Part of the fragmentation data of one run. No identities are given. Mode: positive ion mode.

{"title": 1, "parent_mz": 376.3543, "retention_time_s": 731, "peaks": [[106.0511, 5], [121.1223, 5], [126.1073, 5], [149.0847, 11], [165.1168, 4], [165.1461, 5], [171.1144, 5], [180.1341, 5], [183.1326, 5], [214.1376, 6], [220.1365, 6], [224.1116, 4], [231.1826, 5], [249.0293, 7], [252.0624, 4], [276.2155, 6], [299.2026, 4], [318.3014, 4], [329.1579, 6], [348.1204, 5], [350.1665, 4], [374.3666, 100]]}

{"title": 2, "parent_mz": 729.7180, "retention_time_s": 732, "peaks": [[374.3634, 47], [375.3660, 15], [376.3796, 100], [377.3833, 27], [589.6123, 6]]}

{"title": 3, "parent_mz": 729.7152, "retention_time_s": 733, "peaks": [[374.3635, 100], [375.3695, 29], [376.3795, 97], [377.3834, 24], [378.3860, 5], [589.6177, 16], [590.6248, 5], [591.6311, 3]]}

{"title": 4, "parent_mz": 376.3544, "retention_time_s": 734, "peaks": [[149.0862, 4], [264.2253, 3], [267.1663, 3], [317.2543, 4], [351.2874, 4], [374.2468, 5], [374.3618, 100]]}

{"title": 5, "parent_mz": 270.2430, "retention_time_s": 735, "peaks": [[99.0857, 9], [102.1154, 7], [122.1173, 6], [126.1120, 11], [139.1039, 6], [139.1458, 12], [140.1309, 14], [158.1190, 6], [167.1463, 48], [168.1317, 44], [174.1300, 8], [179.1494, 9], [182.1099, 7], [183.1227, 8], [190.1546, 7], [193.2000, 6], [202.1479, 11], [207.1817, 39], [224.1651, 8], [225.1964, 100], [226.1776, 30], [229.2026, 6]]}

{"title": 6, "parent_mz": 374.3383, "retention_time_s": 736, "peaks": [[123.1301, 48], [143.1067, 55], [149.0852, 51], [166.1928, 40], [169.1069, 100], [179.2079, 55], [206.1218, 52], [222.2357, 43], [243.1129, 47], [245.1936, 59], [247.0550, 76], [249.0636, 82], [268.1425, 82], [270.1773, 41], [281.0438, 60], [312.2348, 40], [313.2049, 49], [317.0885, 58], [317.2616, 63], [331.2049, 49], [336.3463, 40], [346.2101, 46]]}

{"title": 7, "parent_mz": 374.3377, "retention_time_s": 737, "peaks": [[95.1014, 100], [109.0779, 76], [124.1014, 76], [132.1002, 62], [133.0083, 69], [149.0807, 92], [150.1498, 66], [167.1395, 68], [168.1256, 75], [186.0586, 78], [191.0277, 76], [204.2040, 79], [209.1519, 80], [217.1363, 63], [243.2083, 89], [249.1896, 75], [254.1586, 80], [301.0498, 72], [316.2406, 71], [330.3498, 63], [357.2981, 71], [372.3405, 72]]}

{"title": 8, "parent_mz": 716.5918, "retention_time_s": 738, "peaks": [[95.1009, 4], [113.1157, 7], [120.9933, 5], [121.1224, 11], [133.1051, 6], [135.1402, 5], [136.1424, 5], [163.1765, 4], [167.1361, 5], [229.2287, 6], [237.2537, 10], [265.1488, 7], [311.2997, 7], [376.3712, 10], [523.4594, 4], [551.5800, 8], [572.5667, 12], [575.5952, 100], [576.6027, 49], [577.6158, 13], [655.6661, 5], [714.6106, 5]]}

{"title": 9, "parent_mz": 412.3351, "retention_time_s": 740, "peaks": [[152.1324, 3], [376.3792, 100], [377.3841, 21]]}

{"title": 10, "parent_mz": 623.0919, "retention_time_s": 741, "peaks": [[289.9961, 6], [290.9728, 6], [332.0104, 10], [352.0152, 6], [353.0061, 5], [354.0067, 8], [394.0337, 21], [396.0333, 4], [414.0516, 15], [416.0405, 16], [456.0641, 20], [458.0570, 4], [476.0698, 17], [478.0644, 34], [479.0636, 5], [540.0920, 100], [541.0931, 15], [558.1056, 27]]}

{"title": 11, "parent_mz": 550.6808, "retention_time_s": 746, "peaks": [[95.0635, 61], [99.0593, 51], [113.1268, 57], [118.9288, 66], [123.1171, 60], [135.1341, 55], [174.9972, 53], [197.1428, 50], [279.9863, 70], [281.1074, 64], [281.9811, 81], [287.2024, 63], [295.2021, 57], [299.1136, 83], [301.1780, 64], [319.2749, 60], [323.9799, 55], [342.1412, 53], [376.3798, 100], [489.4049, 56], [510.6541, 58], [532.1913, 54]]}

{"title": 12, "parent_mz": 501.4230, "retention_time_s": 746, "peaks": [[125.1160, 55], [141.0743, 72], [155.1297, 47], [177.1291, 48], [194.2353, 44], [200.1371, 52], [207.1142, 47], [209.0380, 48], [234.0571, 64], [238.1936, 65], [253.2253, 43], [255.1876, 50], [299.2034, 53], [340.1490, 42], [347.1853, 42], [361.3216, 43], [387.2236, 41], [455.2896, 72], [458.3434, 47], [461.3506, 100], [499.3282, 43], [499.3716, 76]]}

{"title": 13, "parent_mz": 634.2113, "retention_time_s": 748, "peaks": [[223.0977, 43], [224.0993, 51], [225.0808, 41], [226.1038, 29], [286.0592, 31], [287.0507, 73], [299.1077, 49], [300.1176, 57], [301.1110, 63], [302.1123, 47], [344.0792, 22], [355.1292, 43], [356.1300, 68], [357.1223, 100], [358.1253, 74], [359.1265, 46], [360.1320, 27], [361.0830, 28], [362.0854, 54], [373.1606, 36], [374.1631, 29], [375.1342, 33]]}

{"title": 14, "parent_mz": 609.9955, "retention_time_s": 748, "peaks": [[117.1106, 30], [133.1065, 18], [175.1609, 35], [176.1609, 15], [223.1023, 13], [239.1365, 15], [285.0585, 14], [355.0975, 14], [355.1292, 100], [356.1251, 34], [360.0819, 18], [371.1670, 31], [373.1463, 19], [448.3631, 13], [517.3600, 16], [527.2023, 23], [545.2302, 41], [546.2137, 16], [563.2493, 29], [563.4646, 14], [593.4165, 14], [607.7524, 16]]}

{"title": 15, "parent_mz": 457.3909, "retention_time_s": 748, "peaks": [[123.0636, 44], [133.1084, 34], [139.0958, 32], [163.1716, 41], [165.1242, 32], [189.1608, 45], [191.2101, 31], [197.0838, 32], [228.9031, 33], [241.1061, 34], [265.1809, 30], [283.2298, 30], [299.1574, 31], [307.1514, 30], [311.0772, 47], [319.1966, 34], [351.2265, 33], [395.2551, 34], [399.3448, 100], [412.2711, 30], [432.4691, 35], [455.4371, 45]]}

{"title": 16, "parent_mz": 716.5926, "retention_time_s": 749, "peaks": [[95.0959, 8], [121.1208, 8], [122.1235, 8], [133.1066, 9], [135.1428, 11], [139.0972, 7], [155.0365, 7], [195.2064, 7], [237.2537, 8], [241.2537, 8], [243.1145, 8], [280.3056, 9], [345.2057, 8], [376.3783, 20], [381.1976, 7], [387.3440, 7], [389.1904, 7], [391.2985, 8], [575.5942, 100], [576.6015, 64], [577.6100, 15], [713.6199, 8]]}

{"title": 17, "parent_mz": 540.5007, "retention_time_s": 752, "peaks": [[101.0902, 8], [135.0631, 6], [143.1176, 8], [228.1744, 6], [235.0410, 5], [238.1970, 6], [239.1821, 9], [239.2812, 7], [281.3412, 13], [282.3245, 100], [283.3234, 35], [287.0347, 5], [288.0971, 5], [299.3520, 8], [325.1876, 8], [384.3500, 6], [417.2657, 5], [461.3441, 9], [469.2890, 5], [475.3445, 6], [503.5294, 6], [538.2764, 8]]}

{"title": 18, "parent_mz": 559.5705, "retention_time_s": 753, "peaks": [[123.1033, 62], [145.0063, 70], [187.1366, 61], [189.1100, 59], [210.1500, 58], [231.2419, 59], [245.1235, 54], [269.1821, 62], [272.0970, 64], [300.1107, 100], [353.0386, 56], [358.1930, 56], [359.3511, 73], [376.3908, 56], [385.2401, 80], [414.1536, 58], [489.1984, 56], [501.5249, 56], [514.3320, 55], [543.4330, 58], [543.4644, 53], [557.4914, 58]]}

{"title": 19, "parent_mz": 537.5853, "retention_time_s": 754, "peaks": [[123.0580, 3], [237.1541, 3], [281.3372, 11], [282.3254, 100], [283.3279, 16], [299.3526, 7], [485.3878, 4]]}

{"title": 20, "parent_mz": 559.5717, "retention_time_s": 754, "peaks": [[97.1165, 51], [109.1151, 48], [127.1314, 59], [156.1100, 76], [197.1128, 53], [211.1432, 53], [223.1108, 55], [225.1074, 67], [227.1681, 63], [251.2004, 52], [280.1210, 74], [317.0302, 60], [326.1904, 51], [339.1242, 61], [347.1921, 56], [357.1163, 88], [361.2995, 55], [373.2104, 55], [399.3564, 59], [413.2424, 49], [513.5164, 49], [557.5671, 100]]}

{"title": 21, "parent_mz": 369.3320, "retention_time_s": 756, "peaks": [[100.0927, 78], [110.0873, 55], [111.1005, 77], [137.1163, 100], [166.1121, 53], [191.0934, 73], [193.1106, 69], [194.1085, 59], [221.1413, 68], [224.1899, 66], [227.1107, 62], [238.0683, 64], [266.1377, 65], [272.1513, 60], [277.0887, 53], [279.1199, 82], [295.1083, 57], [297.2695, 78], [298.1634, 52], [322.2681, 87], [367.2256, 63], [367.2895, 58]]}

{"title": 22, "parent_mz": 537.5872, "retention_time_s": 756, "peaks": [[149.1545, 3], [281.3401, 21], [282.3243, 100], [283.3278, 21], [293.1771, 3], [299.3517, 15], [461.3444, 6], [501.3074, 3], [535.4090, 4]]}

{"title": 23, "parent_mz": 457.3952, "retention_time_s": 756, "peaks": [[102.0888, 52], [121.0819, 54], [136.1462, 42], [163.0996, 53], [163.1336, 45], [179.0975, 51], [180.1750, 43], [183.0719, 50], [185.1068, 41], [197.1309, 46], [207.1292, 54], [213.0515, 58], [229.0835, 47], [231.1665, 65], [246.0635, 55], [335.2231, 47], [353.1692, 69], [386.8573, 47], [396.3161, 53], [421.3393, 47], [438.2892, 65], [455.4280, 100]]}

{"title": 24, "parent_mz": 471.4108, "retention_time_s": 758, "peaks": [[147.0213, 42], [153.1205, 64], [181.1042, 52], [193.1168, 44], [207.1223, 59], [211.2103, 38], [221.1417, 40], [222.1434, 45], [237.1616, 67], [269.1390, 56], [269.2921, 51], [273.0884, 41], [279.2634, 39], [311.2277, 41], [340.1714, 62], [375.1434, 41], [399.3487, 41], [414.2040, 42], [428.2870, 47], [469.2760, 100], [469.3969, 38], [469.4272, 48]]}

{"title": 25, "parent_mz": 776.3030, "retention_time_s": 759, "peaks": [[167.0785, 15], [223.0968, 32], [225.0800, 28], [239.1318, 10], [281.0891, 15], [285.0573, 20], [297.1265, 11], [299.1122, 31], [300.1063, 14], [341.0699, 11], [355.1245, 100], [356.1247, 19], [357.1317, 17], [359.0839, 44], [360.0850, 25], [361.0771, 15], [371.1571, 46], [372.1591, 16], [373.1396, 19], [374.1442, 14], [429.1594, 12], [430.1570, 15]]}

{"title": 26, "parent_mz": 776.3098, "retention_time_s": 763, "peaks": [[167.0879, 16], [223.0981, 34], [224.0978, 13], [225.0807, 33], [281.0911, 14], [285.0561, 13], [299.1086, 55], [300.1074, 24], [303.0762, 10], [341.0724, 12], [342.0789, 12], [355.1277, 100], [356.1234, 19], [357.1278, 27], [359.0850, 45], [360.0905, 17], [371.1599, 29], [372.1586, 16], [373.1486, 22], [378.3955, 12], [429.1602, 27], [445.1844, 14]]}

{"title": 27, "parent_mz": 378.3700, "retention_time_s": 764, "peaks": [[112.0930, 18], [113.0773, 20], [135.1307, 17], [140.0910, 15], [149.0863, 18], [162.1396, 15], [173.1620, 18], [195.0935, 16], [221.0885, 27], [224.2059, 26], [234.1469, 48], [236.1634, 17], [244.1169, 16], [264.2200, 20], [291.2147, 65], [293.2263, 15], [296.2452, 15], [306.1862, 17], [321.1799, 24], [336.2845, 100], [376.2386, 16], [376.3763, 47]]}

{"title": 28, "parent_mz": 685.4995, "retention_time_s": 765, "peaks": [[137.0746, 51], [162.0782, 53], [177.1091, 51], [191.1497, 63], [215.1708, 68], [261.1328, 52], [271.1050, 54], [283.2101, 53], [313.3077, 53], [364.1022, 52], [496.3101, 54], [497.3468, 66], [552.4185, 66], [553.4213, 64], [562.4559, 55], [609.4959, 87], [625.4651, 60], [626.5520, 51], [661.5751, 55], [682.3746, 76], [683.5387, 100], [683.5825, 65]]}

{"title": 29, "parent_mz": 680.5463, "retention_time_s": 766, "peaks": [[181.1112, 5], [323.1955, 6], [378.3925, 7], [383.1973, 5], [439.2728, 40], [440.2782, 5], [495.2858, 6], [495.3451, 84], [496.3481, 36], [551.4152, 100], [552.4185, 41], [553.4150, 13], [591.3974, 6], [607.4925, 70], [608.4865, 36], [609.4972, 10], [635.3747, 11], [636.3614, 7], [663.5618, 46], [664.5552, 15], [665.5616, 5], [677.5452, 10]]}

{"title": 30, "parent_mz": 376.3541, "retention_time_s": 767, "peaks": [[95.0671, 82], [97.0841, 53], [109.0069, 43], [135.0318, 42], [135.0969, 53], [137.1188, 39], [149.0762, 57], [250.2268, 54], [265.2285, 52], [266.0872, 53], [274.0674, 41], [286.1125, 47], [313.2006, 40], [317.0372, 39], [331.2435, 53], [339.2087, 43], [359.2115, 40], [374.2329, 100], [374.3741, 43]]}

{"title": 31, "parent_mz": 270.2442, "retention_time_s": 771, "peaks": [[98.0779, 11], [109.1189, 6], [110.0823, 6], [140.1289, 27], [144.0692, 8], [167.0970, 6], [167.1447, 16], [168.1248, 35], [169.1109, 10], [170.1406, 6], [179.1485, 7], [180.1299, 6], [193.1640, 7], [195.1739, 6], [200.1035, 6], [207.1810, 22], [208.1936, 6], [224.1664, 10], [225.1954, 100], [226.1791, 29], [226.2015, 23], [227.1796, 6]]}

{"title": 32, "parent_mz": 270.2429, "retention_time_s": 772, "peaks": [[112.0960, 6], [126.1162, 9], [130.0175, 6], [145.0768, 7], [148.0983, 6], [159.1309, 6], [160.1098, 6], [167.0957, 11], [167.1395, 28], [168.1254, 47], [169.1099, 7], [169.1270, 10], [180.1486, 6], [197.1541, 7], [207.1790, 37], [208.1826, 7], [210.1470, 7], [224.1642, 9], [225.1931, 100], [226.1819, 42], [227.1793, 7], [230.1937, 7]]}

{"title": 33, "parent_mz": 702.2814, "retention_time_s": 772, "peaks": [[167.0799, 19], [223.0983, 53], [224.0988, 13], [225.0781, 30], [267.0393, 9], [285.0528, 39], [297.1280, 16], [299.1081, 62], [300.1083, 30], [301.1035, 14], [303.0708, 10], [341.0709, 11], [355.1248, 100], [356.1250, 46], [357.1234, 24], [359.0848, 64], [360.0824, 18], [371.1556, 28], [372.1590, 15], [373.1386, 12], [429.1549, 22], [430.1593, 10]]}

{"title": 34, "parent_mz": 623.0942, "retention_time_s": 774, "peaks": [[126.0088, 8], [128.0060, 8], [269.9735, 9], [287.9885, 8], [290.9665, 8], [291.9789, 8], [332.0045, 14], [352.0172, 10], [354.0055, 16], [392.0321, 9], [394.0360, 23], [396.0386, 7], [414.0376, 21], [415.0149, 7], [416.0388, 10], [456.0580, 27], [476.0644, 28], [478.0612, 40], [479.0624, 7], [540.0864, 100], [541.0821, 15], [558.1025, 40]]}

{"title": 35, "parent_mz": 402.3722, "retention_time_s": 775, "peaks": [[118.1025, 63], [126.0759, 77], [130.0704, 94], [133.0042, 65], [137.1153, 68], [145.1488, 58], [149.1161, 72], [159.1372, 80], [184.0624, 100], [191.0751, 63], [195.1469, 66], [198.8853, 56], [225.1187, 74], [241.1402, 73], [246.0963, 56], [249.1940, 58], [279.2707, 57], [311.1479, 71], [322.2607, 87], [345.0281, 62], [355.2655, 73], [369.3491, 77]]}

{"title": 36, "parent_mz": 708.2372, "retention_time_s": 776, "peaks": [[167.0784, 25], [223.0981, 74], [225.1027, 23], [299.1114, 44], [301.1056, 33], [355.1248, 60], [356.1204, 66], [357.1191, 100], [358.1202, 84], [360.0883, 26], [362.0868, 32], [372.1606, 27], [373.1519, 42], [374.1563, 30], [375.1532, 23], [431.1586, 46], [432.1563, 28], [448.1821, 22], [449.1894, 21], [663.5493, 45], [664.5613, 42], [706.5863, 23]]}

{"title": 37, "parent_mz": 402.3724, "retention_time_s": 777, "peaks": [[96.1056, 93], [113.1255, 68], [115.1069, 100], [141.1257, 85], [147.1032, 85], [160.1487, 83], [165.1119, 75], [179.1721, 73], [193.1079, 63], [207.1295, 69], [227.1526, 69], [242.2614, 60], [278.1894, 85], [283.2263, 88], [291.2406, 64], [335.9312, 96], [337.1981, 77], [345.2392, 82], [347.2560, 75], [366.1086, 67], [366.2793, 70], [370.3046, 81]]}

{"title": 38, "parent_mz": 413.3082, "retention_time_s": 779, "peaks": [[107.0993, 37], [133.0527, 39], [155.0868, 41], [163.1506, 39], [174.0335, 41], [207.1098, 32], [213.0011, 45], [231.1519, 55], [239.1829, 31], [245.0872, 32], [250.1978, 38], [257.1174, 41], [282.1508, 43], [297.0437, 32], [300.1136, 35], [301.1881, 100], [313.1492, 31], [355.1619, 34], [355.3323, 35], [411.2262, 48], [411.2766, 55], [411.3708, 38]]}

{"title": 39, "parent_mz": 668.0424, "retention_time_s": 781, "peaks": [[117.1079, 100], [127.1295, 24], [140.1362, 26], [152.0958, 30], [175.1584, 97], [179.0961, 21], [183.2352, 26], [186.1539, 32], [233.2097, 59], [244.2051, 50], [251.1735, 32], [277.2567, 21], [283.2056, 28], [289.2436, 22], [333.1563, 21], [431.3534, 24], [471.3495, 21], [496.3392, 23], [591.3996, 27], [607.4615, 30], [649.6273, 25], [665.5769, 22]]}

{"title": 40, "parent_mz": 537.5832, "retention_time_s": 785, "peaks": [[169.1303, 3], [191.1396, 3], [195.1263, 4], [218.1409, 4], [224.1495, 3], [247.2169, 4], [271.1310, 3], [281.3431, 17], [282.1222, 3], [282.3209, 100], [283.3233, 12], [285.0885, 5], [297.1750, 3], [299.3499, 19], [300.3354, 3], [300.3630, 4], [410.2495, 3]]}

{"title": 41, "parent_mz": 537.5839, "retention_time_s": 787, "peaks": [[147.0224, 4], [156.0571, 3], [162.0696, 5], [181.1159, 3], [191.0579, 3], [205.0359, 3], [234.1458, 3], [281.3381, 24], [282.2841, 5], [282.3217, 100], [283.3212, 15], [299.3500, 12], [300.3515, 4], [310.3574, 4], [377.3694, 4], [478.3090, 3], [492.2906, 4]]}

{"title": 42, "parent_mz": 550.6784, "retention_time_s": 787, "peaks": [[136.0960, 77], [151.0743, 58], [177.1549, 61], [209.0478, 58], [223.0977, 77], [229.0879, 79], [263.1629, 61], [274.1107, 66], [275.0941, 73], [289.0387, 100], [299.0987, 55], [305.1521, 59], [307.2422, 60], [312.0884, 54], [338.9899, 71], [355.1004, 65], [356.1115, 59], [374.2147, 58], [405.2648, 81], [424.1787, 56], [424.2831, 53], [513.4240, 60]]}

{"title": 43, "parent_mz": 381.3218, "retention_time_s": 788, "peaks": [[103.1396, 12], [110.0806, 14], [112.0947, 13], [126.1091, 32], [157.1571, 14], [163.1010, 12], [175.0589, 14], [180.1311, 31], [181.1316, 18], [210.1423, 13], [212.0160, 17], [225.1998, 13], [234.1438, 68], [235.1687, 24], [236.1618, 25], [279.2084, 35], [291.2159, 74], [292.2175, 35], [304.2390, 12], [319.1526, 15], [336.2791, 100], [379.3120, 17]]}

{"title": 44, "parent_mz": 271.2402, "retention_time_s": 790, "peaks": [[98.0761, 14], [112.0906, 7], [123.1204, 4], [124.1334, 5], [140.1289, 20], [141.1116, 5], [150.1150, 6], [167.1028, 4], [167.1426, 30], [168.1259, 37], [169.1130, 8], [199.1553, 5], [202.1436, 5], [207.1812, 34], [209.1163, 4], [211.1407, 4], [225.1569, 12], [225.1912, 100], [226.1715, 16], [226.1960, 25], [227.1805, 5], [230.1741, 7]]}

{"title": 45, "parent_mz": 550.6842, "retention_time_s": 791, "peaks": [[135.1318, 75], [136.0649, 80], [145.1224, 96], [146.0876, 94], [193.0396, 88], [219.1612, 79], [222.0798, 72], [224.1285, 86], [230.0762, 100], [255.1560, 76], [269.1349, 75], [312.1387, 82], [314.1997, 88], [316.0181, 92], [319.2075, 91], [321.0759, 72], [339.2352, 91], [352.0884, 76], [376.3914, 76], [459.3785, 70], [507.2419, 80], [547.4599, 76]]}

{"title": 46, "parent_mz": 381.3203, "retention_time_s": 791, "peaks": [[112.0900, 15], [123.0611, 12], [126.1087, 34], [126.1263, 12], [127.1137, 12], [133.0832, 10], [150.1092, 16], [157.0826, 13], [178.1083, 11], [180.1232, 25], [181.0632, 11], [234.1467, 36], [235.1792, 11], [236.1709, 14], [250.1821, 14], [263.1781, 18], [279.2145, 14], [291.2154, 76], [292.2102, 14], [308.2481, 14], [336.2784, 100], [337.2822, 31]]}

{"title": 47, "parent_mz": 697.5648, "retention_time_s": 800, "peaks": [[111.0207, 24], [117.1078, 50], [146.1262, 27], [147.0248, 23], [151.0912, 26], [157.1215, 29], [159.1627, 29], [175.1578, 39], [197.0983, 26], [215.1827, 24], [233.2072, 100], [234.2106, 33], [291.2592, 56], [298.1000, 23], [311.3311, 38], [353.2427, 25], [373.2065, 43], [388.2845, 26], [442.3149, 28], [478.4627, 27], [487.4034, 24], [695.4122, 34]]}

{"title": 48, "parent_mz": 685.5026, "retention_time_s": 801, "peaks": [[101.0742, 70], [133.1062, 62], [166.0822, 62], [223.1035, 57], [278.1619, 57], [279.1854, 55], [290.0374, 53], [321.2778, 55], [323.2196, 56], [381.2478, 55], [387.0827, 62], [431.1562, 63], [431.2467, 54], [463.3656, 59], [541.1819, 52], [553.2230, 70], [592.3916, 70], [597.4279, 61], [661.5609, 53], [681.8176, 54], [683.5154, 100], [683.7079, 61]]}

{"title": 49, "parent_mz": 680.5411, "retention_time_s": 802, "peaks": [[193.1051, 6], [194.1277, 7], [336.2462, 10], [383.1873, 9], [426.2000, 7], [429.3352, 6], [439.2642, 32], [495.3414, 100], [496.3374, 34], [510.1015, 6], [518.1679, 6], [551.4071, 78], [552.4186, 30], [558.4319, 6], [607.4848, 69], [608.4918, 45], [626.0939, 9], [663.5474, 35], [664.5497, 11], [665.5543, 9], [677.5408, 7], [678.5397, 7]]}

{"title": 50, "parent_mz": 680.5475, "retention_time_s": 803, "peaks": [[235.0373, 4], [247.1693, 3], [383.1944, 5], [439.2631, 20], [439.4018, 3], [440.2752, 14], [472.2374, 4], [495.3382, 100], [496.3411, 32], [497.3395, 6], [551.4101, 97], [552.4162, 34], [553.4165, 11], [591.3651, 4], [607.4810, 91], [608.4775, 22], [609.4843, 16], [663.5471, 61], [664.5514, 22], [665.5652, 6], [677.5380, 4], [678.5182, 6]]}

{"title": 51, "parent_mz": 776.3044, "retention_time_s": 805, "peaks": [[167.0799, 7], [223.0967, 36], [225.0772, 15], [285.0501, 16], [286.0494, 8], [297.1263, 10], [299.1052, 46], [300.1075, 17], [301.1034, 9], [341.0685, 8], [355.1203, 100], [356.1215, 28], [357.1197, 17], [359.0788, 44], [360.0815, 11], [361.0823, 8], [371.1529, 27], [372.1601, 15], [373.1485, 11], [429.1513, 22], [430.1478, 10], [445.1865, 13]]}

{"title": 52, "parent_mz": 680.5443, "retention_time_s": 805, "peaks": [[439.2685, 28], [440.2713, 11], [495.3376, 100], [496.3429, 35], [497.3462, 7], [551.4063, 88], [552.4144, 39], [553.4195, 9], [591.3435, 3], [607.4794, 73], [608.4790, 28], [609.4934, 5], [663.5481, 50], [664.5609, 21], [665.5593, 10], [677.5112, 4]]}

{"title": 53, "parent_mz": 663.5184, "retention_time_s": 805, "peaks": [[154.1544, 6], [165.1586, 7], [193.1074, 9], [199.0898, 5], [289.1796, 6], [307.1604, 6], [383.2068, 6], [415.1465, 5], [439.2698, 36], [440.2758, 13], [441.2647, 6], [495.3368, 100], [496.3390, 40], [551.3550, 7], [551.4073, 74], [551.7080, 6], [552.4141, 20], [607.4865, 32], [608.4800, 20], [632.5199, 5], [661.5715, 7], [663.5144, 7]]}

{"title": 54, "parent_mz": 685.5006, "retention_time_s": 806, "peaks": [[440.2791, 38], [495.3376, 36], [496.3436, 78], [497.3407, 54], [498.3444, 44], [552.4078, 44], [553.4119, 86], [608.5184, 31], [609.4857, 100], [610.4711, 33], [665.5490, 82]]}

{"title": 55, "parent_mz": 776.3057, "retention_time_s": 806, "peaks": [[167.0770, 9], [223.0952, 39], [225.0745, 14], [281.0911, 11], [285.0497, 22], [297.1245, 10], [299.1044, 47], [300.1033, 14], [303.0642, 6], [341.0658, 6], [355.1208, 100], [356.1219, 26], [357.1165, 14], [359.0807, 36], [360.0776, 9], [361.0764, 11], [371.1536, 26], [372.1525, 7], [373.1373, 10], [415.0970, 8], [429.1501, 21], [445.1781, 7]]}

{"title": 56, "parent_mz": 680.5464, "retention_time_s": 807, "peaks": [[383.1918, 3], [384.1992, 3], [439.2666, 21], [440.2647, 5], [495.3376, 100], [496.3399, 27], [497.3451, 6], [551.4094, 93], [552.4099, 34], [553.4222, 5], [607.4774, 70], [608.4828, 36], [609.4805, 6], [663.5502, 38], [664.5517, 19], [665.5575, 7]]}

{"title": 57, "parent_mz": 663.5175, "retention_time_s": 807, "peaks": [[117.1030, 5], [138.0848, 5], [234.1686, 6], [255.1520, 4], [347.1602, 5], [383.1966, 5], [384.2159, 4], [395.3086, 5], [427.1328, 4], [439.2658, 38], [440.2744, 9], [451.3172, 4], [495.3347, 100], [495.4248, 5], [496.3409, 27], [551.4072, 73], [552.4012, 21], [553.4106, 5], [553.4404, 5], [607.4839, 20], [608.4948, 9], [661.5515, 4]]}

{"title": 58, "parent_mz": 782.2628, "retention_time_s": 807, "peaks": [[167.0786, 20], [223.0944, 42], [224.0975, 36], [225.0929, 50], [227.0693, 22], [281.0956, 20], [285.0492, 21], [288.0445, 32], [299.1062, 61], [300.1074, 40], [301.1071, 68], [341.0714, 25], [355.1200, 95], [356.1199, 77], [357.1161, 100], [358.1260, 32], [359.0806, 58], [359.1256, 21], [360.0828, 34], [361.0812, 42], [373.1535, 49], [448.1779, 20]]}

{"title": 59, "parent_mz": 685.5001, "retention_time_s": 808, "peaks": [[495.3367, 48], [496.3301, 47], [497.3363, 45], [552.4095, 40], [553.4147, 100], [567.2756, 34], [608.4712, 37], [609.4872, 49], [665.5386, 30]]}

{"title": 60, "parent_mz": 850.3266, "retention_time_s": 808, "peaks": [[185.1581, 10], [223.0975, 12], [225.0743, 12], [239.1338, 16], [285.0533, 18], [297.1338, 13], [299.1074, 55], [300.1014, 10], [303.0697, 15], [355.1191, 100], [356.1237, 34], [357.1152, 12], [359.0815, 35], [360.0770, 18], [361.0762, 13], [371.1540, 35], [372.1522, 18], [373.1354, 17], [416.0956, 9], [429.1535, 31], [430.1498, 9], [445.1826, 19]]}

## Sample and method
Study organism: Colostethus panamansis
Mass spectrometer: maXis
Extract: ethyl acetate
Medium: R2A broth
Setting: ventral skin
Project: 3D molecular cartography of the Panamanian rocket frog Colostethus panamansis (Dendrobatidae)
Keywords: Colostethus panamansis, 3D molecular cartography, skin-associated bacteria
